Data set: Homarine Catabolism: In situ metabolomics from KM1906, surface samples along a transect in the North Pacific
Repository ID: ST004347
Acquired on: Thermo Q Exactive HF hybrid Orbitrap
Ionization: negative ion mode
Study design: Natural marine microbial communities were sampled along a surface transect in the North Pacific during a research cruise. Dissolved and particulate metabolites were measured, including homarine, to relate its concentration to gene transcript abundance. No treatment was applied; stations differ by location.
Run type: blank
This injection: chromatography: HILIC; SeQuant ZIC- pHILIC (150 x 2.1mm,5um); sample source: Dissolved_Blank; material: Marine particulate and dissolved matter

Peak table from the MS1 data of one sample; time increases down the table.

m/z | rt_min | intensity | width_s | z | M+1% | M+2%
120.056 | 7.73 | 2.2e5 | 10 | - | - | -
111.055 | 7.73 | 2.0e5 | 6 | - | - | -
134.035 | 7.73 | 2.0e5 | 5 | - | - | -
131.035 | 7.73 | 1.9e5 | 5 | - | - | -
150.066 | 7.73 | 1.8e5 | 7 | - | - | -
124.051 | 7.73 | 1.8e5 | 6 | - | - | -
163.062 | 7.73 | 1.8e5 | 5 | - | - | -
65.997 | 7.73 | 1.8e5 | 8 | - | - | -
130.040 | 7.73 | 1.7e5 | 29 | - | - | -
159.067 | 7.73 | 1.7e5 | 5 | - | - | -
171.067 | 7.73 | 1.6e5 | 9 | - | - | -
121.051 | 7.73 | 1.6e5 | 6 | - | - | -
118.040 | 7.73 | 1.6e5 | 10 | - | - | -
81.045 | 7.73 | 1.6e5 | 6 | - | - | -
95.024 | 7.73 | 1.4e5 | 15 | - | - | -
122.035 | 7.73 | 1.4e5 | 5 | - | - | -
114.935 | 7.73 | 1.3e5 | 5 | - | - | -
107.024 | 7.73 | 1.2e5 | 8 | - | - | -
147.067 | 7.73 | 1.1e5 | 6 | - | - | -
133.051 | 7.73 | 1.1e5 | 25 | - | - | -
162.066 | 7.73 | 1.1e5 | 6 | - | - | -
186.078 | 7.73 | 1.1e5 | 5 | - | - | -
110.035 | 7.73 | 1.0e5 | 8 | - | - | -
93.008 | 7.73 | 7.3e4 | 6 | - | - | -
96.056 | 7.73 | 7.0e4 | 14 | - | - | -
183.102 | 7.73 | 6.1e4 | 20 | - | - | -
177.078 | 7.73 | 5.8e4 | 4 | - | - | -
68.013 | 7.75 | 2.3e5 | 5 | - | - | -
105.045 | 7.75 | 1.7e5 | 8 | - | - | -
212.019 | 7.75 | 1.4e5 | 5 | - | - | -
138.066 | 7.75 | 1.2e5 | 6 | - | - | -
71.013 | 7.75 | 7.8e4 | 20 | - | - | -
221.154 | 7.76 | 9.0e4 | 55 | - | - | -
117.018 | 7.76 | 7.8e4 | 40 | - | - | -
94.029 | 7.78 | 2.5e5 | 20 | - | - | -
137.986 | 7.78 | 7.2e4 | 21 | - | - | -
239.140 | 7.79 | 8.7e4 | 18 | - | - | -
94.931 | 7.79 | 5.5e4 | 5 | - | - | -
233.924 | 7.81 | 2.0e5 | 33 | - | - | -
114.935 | 7.81 | 1.6e5 | 6 | - | - | -
119.034 | 7.81 | 1.2e5 | 22 | - | - | -
61.036 | 7.81 | 1.0e5 | 58 | - | - | -
152.035 | 7.81 | 6.6e4 | 16 | - | - | -
212.235 | 7.82 | 2.7e5 | 5 | - | - | -
336.327 | 7.82 | 7.5e4 | 6 | - | - | -
117.928 | 7.82 | 6.2e4 | 25 | - | - | -
366.035 | 7.82 | 5.9e4 | 6 | - | - | -
139.998 | 7.82 | 5.8e4 | 6 | - | - | -
107.933 | 7.85 | 8.1e4 | 29 | - | - | -
294.889 | 7.85 | 6.7e4 | 11 | - | - | -
206.163 | 7.85 | 6.0e4 | 6 | - | - | -
293.891 | 7.87 | 1.0e5 | 34 | - | - | -
145.051 | 7.88 | 2.8e5 | 4 | - | - | -
65.997 | 7.88 | 1.1e5 | 7 | - | - | -
111.055 | 7.88 | 9.8e4 | 12 | - | - | -
284.268 | 7.88 | 6.6e4 | 7 | - | - | -
212.017 | 7.90 | 1.6e5 | 40 | - | - | -
163.062 | 7.90 | 1.4e5 | 8 | - | - | -
114.935 | 7.90 | 1.2e5 | 6 | - | - | -
110.035 | 7.90 | 1.1e5 | 9 | - | - | -
107.024 | 7.90 | 8.8e4 | 9 | - | - | -
61.001 | 7.93 | 2.9e5 | 19 | - | - | -
212.134 | 7.93 | 1.0e5 | 20 | - | - | -
336.327 | 7.95 | 6.5e4 | 10 | - | - | -
370.869 | 7.96 | 1.1e5 | 32 | - | - | -
143.070 | 7.96 | 6.6e4 | 11 | - | - | -
227.070 | 7.98 | 1.2e5 | 68 | - | - | -
249.970 | 7.98 | 7.5e4 | 11 | - | - | -
168.049 | 7.99 | 8.3e4 | 45 | - | - | -
254.907 | 7.99 | 7.3e4 | 14 | - | - | -
100.039 | 7.99 | 6.2e4 | 22 | - | - | -
99.019 | 7.99 | 5.6e4 | 8 | - | - | -
560.876 | 7.99 | 5.3e4 | 4 | - | - | -
114.935 | 8.01 | 1.4e5 | 7 | - | - | -
358.881 | 8.01 | 7.3e4 | 14 | - | - | -
293.176 | 8.02 | 6.8e4 | 17 | - | - | -
123.958 | 8.02 | 4.4e4 | 5 | - | - | -
212.235 | 8.04 | 2.9e5 | 6 | - | - | -
161.035 | 8.06 | 8.2e4 | 17 | - | - | -
188.035 | 8.07 | 1.0e5 | 19 | - | - | -
114.935 | 8.09 | 1.6e5 | 7 | - | - | -
146.097 | 8.09 | 5.3e4 | 7 | - | - | -
414.876 | 8.09 | 4.9e4 | 7 | - | - | -
82.029 | 8.10 | 2.5e5 | 16 | - | - | -
86.024 | 8.10 | 2.1e5 | 4 | - | - | -
61.115 | 8.10 | 2.0e5 | 11 | - | - | -
81.045 | 8.10 | 1.9e5 | 8 | - | - | -
97.040 | 8.10 | 9.5e4 | 13 | - | - | -
74.024 | 8.10 | 8.8e4 | 7 | - | - | -
133.051 | 8.10 | 7.8e4 | 7 | - | - | -
87.008 | 8.10 | 4.2e4 | 10 | - | - | -
212.132 | 8.12 | 1.6e5 | 72 | - | - | -
110.035 | 8.15 | 1.5e5 | 7 | - | - | -
88.003 | 8.15 | 6.2e4 | 14 | - | - | -
143.071 | 8.15 | 5.4e4 | 7 | - | - | -
169.849 | 8.16 | 1.9e5 | 23 | - | - | -
182.824 | 8.16 | 1.6e5 | 9 | - | - | -
255.882 | 8.16 | 1.0e5 | 24 | - | - | -
102.019 | 8.16 | 5.9e4 | 13 | - | - | -
410.837 | 8.18 | 9.6e4 | 22 | - | - | -
239.140 | 8.18 | 8.0e4 | 7 | - | - | -
212.235 | 8.19 | 1.8e5 | 8 | - | - | -
184.822 | 8.19 | 8.0e4 | 9 | - | - | -
284.268 | 8.19 | 6.4e4 | 8 | - | - | -
94.931 | 8.19 | 5.2e4 | 10 | - | - | -
212.240 | 8.21 | 1.4e5 | 11 | - | - | -
163.896 | 8.21 | 7.5e4 | 15 | - | - | -
302.683 | 8.21 | 6.1e4 | 9 | - | - | -
176.904 | 8.23 | 7.8e4 | 11 | - | - | -
304.680 | 8.23 | 7.3e4 | 6 | - | - | -
249.970 | 8.23 | 6.0e4 | 8 | - | - | -
135.970 | 8.23 | 5.7e4 | 15 | - | - | -
253.884 | 8.24 | 1.6e5 | 20 | - | - | -
408.839 | 8.24 | 9.7e4 | 25 | - | - | -
180.826 | 8.24 | 6.7e4 | 13 | - | - | -
152.035 | 8.24 | 6.0e4 | 8 | - | - | -
165.894 | 8.26 | 6.1e4 | 15 | - | - | -
145.051 | 8.27 | 2.7e5 | 13 | - | - | -
105.045 | 8.27 | 2.1e5 | 4 | - | - | -
130.040 | 8.27 | 1.8e5 | 9 | - | - | -
171.067 | 8.27 | 1.6e5 | 5 | - | - | -
114.935 | 8.27 | 1.6e5 | 27 | - | - | -
159.066 | 8.27 | 1.2e5 | 14 | - | - | -
358.881 | 8.27 | 6.3e4 | 4 | - | - | -
167.851 | 8.29 | 1.3e5 | 29 | - | - | -
137.035 | 8.31 | 9.0e4 | 31 | - | - | -
168.049 | 8.32 | 7.2e4 | 19 | - | - | -
107.049 | 8.32 | 7.2e4 | 6 | - | - | -
99.019 | 8.34 | 5.9e4 | 9 | - | - | -
293.176 | 8.35 | 5.1e4 | 11 | - | - | -
117.018 | 8.37 | 5.5e4 | 15 | - | - | -
183.102 | 8.39 | 5.9e4 | 15 | - | - | -
227.072 | 8.40 | 9.3e4 | 5 | - | - | -
256.915 | 8.40 | 6.6e4 | 10 | - | - | -
110.035 | 8.42 | 9.6e4 | 23 | - | - | -
100.039 | 8.42 | 7.0e4 | 12 | - | - | -
74.024 | 8.42 | 3.9e4 | 5 | - | - | -
71.013 | 8.43 | 8.9e4 | 38 | - | - | -
111.055 | 8.45 | 1.6e5 | 12 | - | - | -
117.091 | 8.45 | 1.3e5 | 76 | - | - | -
65.997 | 8.45 | 8.2e4 | 11 | - | - | -
114.019 | 8.45 | 7.8e4 | 18 | - | - | -
158.022 | 8.45 | 6.7e4 | 12 | - | - | -
94.029 | 8.46 | 3.4e5 | 24 | - | - | -
153.039 | 8.46 | 2.6e5 | 15 | - | - | -
239.140 | 8.46 | 9.1e4 | 14 | - | - | -
228.033 | 8.46 | 7.7e4 | 17 | - | - | -
99.044 | 8.46 | 6.9e4 | 15 | - | - | -
63.961 | 8.46 | 5.1e4 | 6 | - | - | -
183.054 | 8.48 | 1.7e5 | 16 | - | - | -
206.163 | 8.50 | 6.3e4 | 19 | - | - | -
157.011 | 8.51 | 7.2e4 | 16 | - | - | -
146.097 | 8.51 | 6.8e4 | 17 | - | - | -
87.008 | 8.51 | 6.7e4 | 11 | - | - | -
152.035 | 8.54 | 9.0e4 | 12 | - | - | -
311.985 | 8.54 | 8.4e4 | 15 | - | - | -
173.082 | 8.54 | 6.1e4 | 13 | - | - | -
96.969 | 8.54 | 4.1e4 | 6 | - | - | -
212.018 | 8.56 | 1.3e5 | 14 | - | - | -
61.002 | 8.57 | 1.3e5 | 7 | - | - | -
94.931 | 8.57 | 6.7e4 | 9 | - | - | -
65.013 | 8.59 | 3.3e5 | 5 | - | - | -
120.056 | 8.59 | 3.2e5 | 10 | - | - | -
145.051 | 8.59 | 3.0e5 | 17 | - | - | -
92.024 | 8.59 | 2.9e5 | 7 | - | - | -
148.051 | 8.59 | 2.7e5 | 7 | - | - | -
211.912 | 8.59 | 2.5e5 | 18 | - | - | -
105.045 | 8.59 | 2.5e5 | 5 | - | - | -
212.235 | 8.59 | 2.4e5 | 8 | - | - | -
130.040 | 8.59 | 2.3e5 | 7 | - | - | -
134.035 | 8.59 | 2.3e5 | 6 | - | - | -
121.051 | 8.59 | 2.2e5 | 6 | - | - | -
136.051 | 8.59 | 2.1e5 | 12 | - | - | -
118.040 | 8.59 | 2.0e5 | 12 | - | - | -
131.035 | 8.59 | 2.0e5 | 13 | - | - | -
123.055 | 8.59 | 1.9e5 | 6 | - | - | -
147.067 | 8.59 | 1.8e5 | 7 | - | - | -
163.062 | 8.59 | 1.7e5 | 18 | - | - | -
186.078 | 8.59 | 1.6e5 | 7 | - | - | -
122.035 | 8.59 | 1.6e5 | 15 | - | - | -
159.066 | 8.59 | 1.5e5 | 10 | - | - | -
107.024 | 8.59 | 1.2e5 | 16 | - | - | -
162.067 | 8.59 | 1.2e5 | 6 | - | - | -
95.024 | 8.59 | 1.0e5 | 8 | - | - | -
175.062 | 8.59 | 1.0e5 | 13 | - | - | -
189.077 | 8.59 | 9.5e4 | 15 | - | - | -
111.019 | 8.59 | 9.3e4 | 8 | - | - | -
154.086 | 8.59 | 7.5e4 | 10 | - | - | -
88.003 | 8.59 | 6.5e4 | 17 | - | - | -
71.013 | 8.61 | 8.4e4 | 28 | - | - | -
150.066 | 8.62 | 1.5e5 | 13 | - | - | -
124.121 | 8.62 | 1.3e5 | 18 | - | - | -
133.051 | 8.62 | 1.3e5 | 15 | - | - | -
256.915 | 8.62 | 6.6e4 | 9 | - | - | -
210.932 | 8.62 | 4.9e4 | 16 | - | - | -
239.140 | 8.65 | 7.7e4 | 18 | - | - | -
114.935 | 8.67 | 1.3e5 | 26 | - | - | -
117.018 | 8.67 | 7.3e4 | 19 | - | - | -
293.176 | 8.67 | 7.0e4 | 16 | - | - | -
414.876 | 8.70 | 8.7e4 | 14 | - | - | -
168.049 | 8.70 | 6.4e4 | 9 | - | - | -
107.933 | 8.70 | 5.7e4 | 12 | - | - | -
154.023 | 8.71 | 1.1e5 | 13 | - | - | -
124.031 | 8.71 | 4.5e4 | 14 | - | - | -
151.025 | 8.71 | 3.9e4 | 5 | - | - | -
113.060 | 8.73 | 1.2e5 | 15 | - | - | -
167.996 | 8.73 | 1.2e5 | 23 | - | - | -
227.072 | 8.73 | 1.1e5 | 23 | - | - | -
157.050 | 8.74 | 2.2e5 | 20 | - | - | -
61.115 | 8.74 | 2.1e5 | 7 | - | - | -
256.915 | 8.74 | 1.0e5 | 15 | - | - | -
133.051 | 8.76 | 8.0e4 | 10 | - | - | -
120.959 | 8.78 | 8.2e4 | 14 | - | - | -
88.003 | 8.78 | 5.8e4 | 7 | - | - | -
156.951 | 8.78 | 5.7e4 | 7 | - | - | -
135.035 | 8.79 | 7.3e4 | 32 | - | - | -
61.027 | 8.79 | 5.8e4 | 8 | - | - | -
61.036 | 8.81 | 9.2e4 | 9 | - | - | -
358.881 | 8.81 | 9.1e4 | 75 | - | - | -
227.068 | 8.82 | 1.1e5 | 21 | - | - | -
473.282 | 8.82 | 7.5e4 | 7 | - | - | -
117.928 | 8.82 | 6.9e4 | 18 | - | - | -
124.055 | 8.84 | 4.0e4 | 7 | - | - | -
145.051 | 8.85 | 2.2e5 | 11 | - | - | -
111.055 | 8.85 | 1.0e5 | 9 | - | - | -
206.046 | 8.85 | 9.7e4 | 131 | - | - | -
110.035 | 8.85 | 9.6e4 | 7 | - | - | -
122.035 | 8.85 | 9.0e4 | 10 | - | - | -
107.024 | 8.85 | 8.0e4 | 9 | - | - | -
81.045 | 8.85 | 6.1e4 | 6 | - | - | -
123.986 | 8.85 | 3.9e4 | 9 | - | - | -
311.952 | 8.87 | 5.4e4 | 7 | - | - | -
105.935 | 8.88 | 1.3e5 | 22 | - | - | -
139.982 | 8.88 | 7.5e4 | 19 | - | - | -
168.049 | 8.88 | 7.4e4 | 22 | - | - | -
143.070 | 8.88 | 5.1e4 | 10 | - | - | -
211.912 | 8.90 | 2.8e5 | 10 | - | - | -
212.240 | 8.90 | 1.3e5 | 11 | - | - | -
298.914 | 8.90 | 8.1e4 | 22 | - | - | -
94.931 | 8.90 | 5.9e4 | 11 | - | - | -
165.981 | 8.92 | 8.7e4 | 27 | - | - | -
184.967 | 8.92 | 6.3e4 | 8 | - | - | -
161.045 | 8.92 | 4.7e4 | 7 | - | - | -
127.075 | 8.93 | 1.5e5 | 16 | - | - | -
169.098 | 8.93 | 6.7e4 | 7 | - | - | -
189.077 | 8.93 | 5.9e4 | 18 | - | - | -
394.859 | 8.93 | 5.9e4 | 5 | - | - | -
90.970 | 8.95 | 1.4e5 | 43 | - | - | -
116.034 | 8.95 | 9.8e4 | 17 | - | - | -
111.019 | 8.95 | 7.8e4 | 32 | - | - | -
115.003 | 8.95 | 6.4e4 | 15 | - | - | -
196.936 | 8.95 | 6.3e4 | 16 | - | - | -
136.936 | 8.95 | 5.9e4 | 9 | - | - | -
169.086 | 8.96 | 5.4e4 | 6 | - | - | -
132.029 | 8.98 | 1.6e5 | 16 | - | - | -
157.011 | 8.98 | 8.0e4 | 20 | - | - | -
284.268 | 8.98 | 6.7e4 | 6 | - | - | -
164.035 | 8.99 | 7.5e4 | 9 | - | - | -
157.086 | 9.01 | 6.1e4 | 6 | - | - | -
235.921 | 9.01 | 5.6e4 | 9 | - | - | -
272.019 | 9.02 | 5.2e4 | 8 | - | - | -
82.029 | 9.04 | 1.1e5 | 19 | - | - | -
254.907 | 9.05 | 8.0e4 | 15 | - | - | -
146.097 | 9.07 | 7.3e4 | 50 | - | - | -
143.034 | 9.09 | 1.4e5 | 22 | - | - | -
159.066 | 9.09 | 9.5e4 | 30 | - | - | -
206.163 | 9.09 | 6.7e4 | 24 | - | - | -
147.067 | 9.09 | 6.7e4 | 10 | - | - | -
124.033 | 9.09 | 6.0e4 | 14 | - | - | -
168.836 | 9.10 | 8.0e4 | 16 | - | - | -
93.018 | 9.10 | 6.2e4 | 14 | - | - | -
288.909 | 9.12 | 3.0e5 | 19 | - | - | -
209.934 | 9.12 | 1.7e5 | 18 | - | - | -
114.935 | 9.12 | 1.3e5 | 25 | - | - | -
189.077 | 9.12 | 7.0e4 | 11 | - | - | -
170.832 | 9.13 | 1.4e5 | 10 | - | - | -
125.899 | 9.13 | 1.3e5 | 6 | - | - | -
230.917 | 9.13 | 1.1e5 | 20 | - | - | -
135.044 | 9.13 | 9.4e4 | 17 | - | - | -
172.830 | 9.13 | 7.8e4 | 14 | - | - | -
96.969 | 9.15 | 2.6e5 | 20 | - | - | -
87.008 | 9.15 | 6.0e4 | 12 | - | - | -
94.924 | 9.16 | 5.7e4 | 6 | - | - | -
143.070 | 9.16 | 5.5e4 | 5 | - | - | -
123.901 | 9.18 | 2.6e5 | 33 | - | - | -
98.966 | 9.18 | 1.0e5 | 17 | - | - | -
122.034 | 9.18 | 8.2e4 | 10 | - | - | -
268.902 | 9.18 | 7.8e4 | 12 | - | - | -
283.630 | 9.18 | 7.6e4 | 64 | - | - | -
165.981 | 9.18 | 6.9e4 | 13 | - | - | -
99.019 | 9.18 | 6.1e4 | 11 | - | - | -
287.912 | 9.19 | 1.1e5 | 24 | - | - | -
121.099 | 9.19 | 9.7e4 | 21 | - | - | -
211.931 | 9.19 | 8.1e4 | 16 | - | - | -
180.926 | 9.19 | 5.1e4 | 6 | - | - | -
179.034 | 9.21 | 1.3e5 | 21 | - | - | -
227.066 | 9.21 | 1.2e5 | 24 | - | - | -
81.045 | 9.21 | 9.4e4 | 17 | - | - | -
135.035 | 9.21 | 8.1e4 | 27 | - | - | -
366.887 | 9.21 | 5.5e4 | 14 | - | - | -
82.029 | 9.22 | 1.6e5 | 7 | - | - | -
364.889 | 9.22 | 1.4e5 | 15 | - | - | -
121.051 | 9.22 | 1.4e5 | 35 | - | - | -
110.035 | 9.22 | 1.3e5 | 7 | - | - | -
96.008 | 9.22 | 6.5e4 | 8 | - | - | -
91.029 | 9.24 | 2.9e5 | 10 | - | - | -
68.013 | 9.24 | 2.0e5 | 11 | - | - | -
65.013 | 9.24 | 1.7e5 | 7 | - | - | -
61.001 | 9.26 | 2.6e5 | 7 | - | - | -
137.035 | 9.26 | 6.8e4 | 8 | - | - | -
146.071 | 9.26 | 5.4e4 | 7 | - | - | -
314.874 | 9.26 | 5.1e4 | 14 | - | - | -
166.050 | 9.27 | 6.8e4 | 8 | - | - | -
211.912 | 9.29 | 2.6e5 | 3 | - | - | -
99.044 | 9.29 | 9.7e4 | 34 | - | - | -
187.097 | 9.30 | 1.7e5 | 17 | - | - | -
132.867 | 9.30 | 9.4e4 | 24 | - | - | -
212.876 | 9.32 | 1.9e5 | 21 | - | - | -
212.239 | 9.32 | 1.6e5 | 11 | - | - | -
178.962 | 9.32 | 6.5e4 | 19 | - | - | -
161.045 | 9.32 | 5.0e4 | 9 | - | - | -
61.115 | 9.33 | 2.4e5 | 5 | - | - | -
211.277 | 9.33 | 1.9e5 | 8 | - | - | -
394.859 | 9.33 | 7.8e4 | 7 | - | - | -
116.933 | 9.33 | 7.4e4 | 9 | - | - | -
88.003 | 9.35 | 2.1e5 | 16 | - | - | -
212.131 | 9.35 | 1.5e5 | 20 | - | - | -
135.029 | 9.35 | 1.0e5 | 18 | - | - | -
112.998 | 9.35 | 7.4e4 | 9 | - | - | -
130.040 | 9.36 | 2.1e5 | 17 | - | - | -
171.067 | 9.36 | 1.9e5 | 13 | - | - | -
150.066 | 9.36 | 1.6e5 | 17 | - | - | -
107.043 | 9.36 | 1.4e5 | 35 | - | - | -
212.017 | 9.36 | 1.4e5 | 42 | - | - | -
312.011 | 9.38 | 5.4e4 | 6 | - | - | -
124.056 | 9.38 | 4.5e4 | 15 | - | - | -
87.008 | 9.40 | 7.8e4 | 10 | - | - | -
71.013 | 9.40 | 7.1e4 | 9 | - | - | -
199.170 | 9.41 | 1.0e5 | 42 | - | - | -
61.037 | 9.41 | 7.7e4 | 14 | - | - | -
61.001 | 9.43 | 3.2e5 | 5 | - | - | -
118.040 | 9.43 | 1.5e5 | 34 | - | - | -
168.049 | 9.43 | 6.7e4 | 7 | - | - | -
90.970 | 9.44 | 1.7e5 | 34 | - | - | -
196.936 | 9.44 | 7.7e4 | 9 | - | - | -
90.009 | 9.46 | 7.5e4 | 13 | - | - | -
136.936 | 9.46 | 6.9e4 | 13 | - | - | -
122.071 | 9.46 | 5.0e4 | 12 | - | - | -
212.015 | 9.47 | 9.0e4 | 6 | - | - | -
283.630 | 9.47 | 7.5e4 | 25 | - | - | -
65.013 | 9.49 | 2.8e5 | 6 | - | - | -
92.024 | 9.49 | 2.6e5 | 9 | - | - | -
123.055 | 9.49 | 1.8e5 | 13 | - | - | -
148.051 | 9.49 | 1.6e5 | 9 | - | - | -
111.055 | 9.49 | 1.4e5 | 5 | - | - | -
122.035 | 9.49 | 1.3e5 | 12 | - | - | -
186.078 | 9.49 | 1.2e5 | 11 | - | - | -
124.051 | 9.49 | 1.2e5 | 9 | - | - | -
138.066 | 9.49 | 1.1e5 | 8 | - | - | -
95.024 | 9.49 | 1.1e5 | 30 | - | - | -
121.040 | 9.49 | 1.1e5 | 8 | - | - | -
177.078 | 9.49 | 9.1e4 | 8 | - | - | -
101.023 | 9.50 | 1.0e5 | 61 | - | - | -
294.888 | 9.50 | 8.8e4 | 78 | - | - | -
142.014 | 9.50 | 5.9e4 | 9 | - | - | -
293.176 | 9.52 | 4.6e4 | 9 | - | - | -
120.056 | 9.54 | 2.5e5 | 9 | - | - | -
131.035 | 9.54 | 2.1e5 | 16 | - | - | -
163.062 | 9.54 | 2.0e5 | 8 | - | - | -
133.051 | 9.54 | 2.0e5 | 10 | - | - | -
121.051 | 9.54 | 2.0e5 | 16 | - | - | -
105.045 | 9.54 | 1.7e5 | 19 | - | - | -
198.078 | 9.54 | 1.1e5 | 9 | - | - | -
161.045 | 9.54 | 9.7e4 | 10 | - | - | -
147.067 | 9.54 | 8.8e4 | 10 | - | - | -
187.062 | 9.54 | 7.4e4 | 16 | - | - | -
135.970 | 9.54 | 6.7e4 | 10 | - | - | -
96.056 | 9.54 | 6.2e4 | 15 | - | - | -
298.914 | 9.54 | 5.7e4 | 23 | - | - | -
184.937 | 9.55 | 5.6e4 | 13 | - | - | -
113.060 | 9.57 | 6.7e4 | 16 | - | - | -
212.018 | 9.58 | 1.2e5 | 6 | - | - | -
114.935 | 9.60 | 9.3e4 | 8 | - | - | -
168.049 | 9.60 | 6.4e4 | 22 | - | - | -
200.944 | 9.60 | 6.3e4 | 7 | - | - | -
117.018 | 9.60 | 4.9e4 | 9 | - | - | -
61.036 | 9.62 | 1.0e5 | 40 | - | - | -
91.021 | 9.63 | 3.4e5 | 205 | - | - | -
152.035 | 9.63 | 6.4e4 | 19 | - | - | -
414.876 | 9.63 | 5.9e4 | 8 | - | - | -
125.899 | 9.65 | 6.6e4 | 9 | - | - | -
473.283 | 9.65 | 6.6e4 | 10 | - | - | -
314.874 | 9.65 | 4.9e4 | 9 | - | - | -
87.019 | 9.68 | 7.7e4 | 22 | - | - | -
167.057 | 9.70 | 2.9e5 | 17 | - | - | -
227.069 | 9.70 | 1.1e5 | 49 | - | - | -
366.035 | 9.70 | 5.1e4 | 7 | - | - | -
87.008 | 9.71 | 7.1e4 | 19 | - | - | -
156.951 | 9.71 | 6.6e4 | 20 | - | - | -
135.035 | 9.71 | 5.7e4 | 11 | - | - | -
